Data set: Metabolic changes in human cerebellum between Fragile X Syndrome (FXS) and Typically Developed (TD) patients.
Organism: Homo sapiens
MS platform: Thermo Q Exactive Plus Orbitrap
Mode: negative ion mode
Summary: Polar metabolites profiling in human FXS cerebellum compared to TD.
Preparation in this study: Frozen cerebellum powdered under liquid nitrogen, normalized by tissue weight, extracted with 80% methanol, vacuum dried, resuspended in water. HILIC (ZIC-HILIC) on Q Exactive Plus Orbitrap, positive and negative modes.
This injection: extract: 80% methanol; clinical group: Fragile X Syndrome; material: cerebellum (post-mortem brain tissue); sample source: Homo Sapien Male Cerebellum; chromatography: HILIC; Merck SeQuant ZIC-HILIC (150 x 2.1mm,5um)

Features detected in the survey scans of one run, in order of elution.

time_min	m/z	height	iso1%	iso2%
7.33	123.019	1.8e4	-	-
7.35	107.035	1.6e5	-	-
7.35	118.926	1.5e5	-	-
7.35	91.029	5.0e4	-	-
7.35	186.078	4.6e4	-	-
7.35	302.022	2.8e4	-	-
7.35	189.077	2.7e4	-	-
7.35	162.066	2.2e4	-	-
7.35	244.906	2.1e4	-	-
7.35	154.884	1.9e4	-	-
7.38	97.028	3.4e4	-	-
7.38	256.862	2.4e4	-	-
7.38	202.890	2.2e4	-	-
7.40	190.848	2.2e4	-	-
7.40	260.849	2.1e4	-	-
7.40	246.047	1.8e4	-	-
7.40	149.045	1.8e4	-	-
7.41	244.167	4.3e4	-	-
7.43	135.894	1.7e5	-	-
7.43	92.928	1.3e5	-	-
7.43	122.024	3.0e4	-	-
7.43	201.088	2.9e4	-	-
7.43	182.864	2.7e4	-	-
7.43	202.083	2.1e4	-	-
7.43	267.025	2.0e4	-	-
7.43	182.931	2.0e4	-	-
7.43	219.992	2.0e4	-	-
7.43	339.797	1.9e4	-	-
7.43	164.863	1.9e4	-	-
7.45	180.841	4.6e4	-	-
7.45	168.910	2.2e4	-	-
7.45	144.915	1.9e4	-	-
7.45	124.001	1.9e4	-	-
7.48	190.858	5.3e4	-	-
7.48	178.843	3.5e4	-	-
7.48	80.916	3.0e4	-	-
7.48	134.887	2.9e4	-	-
7.48	263.071	2.1e4	-	-
7.50	252.055	7.1e4	14	-
7.50	78.918	3.0e4	-	-
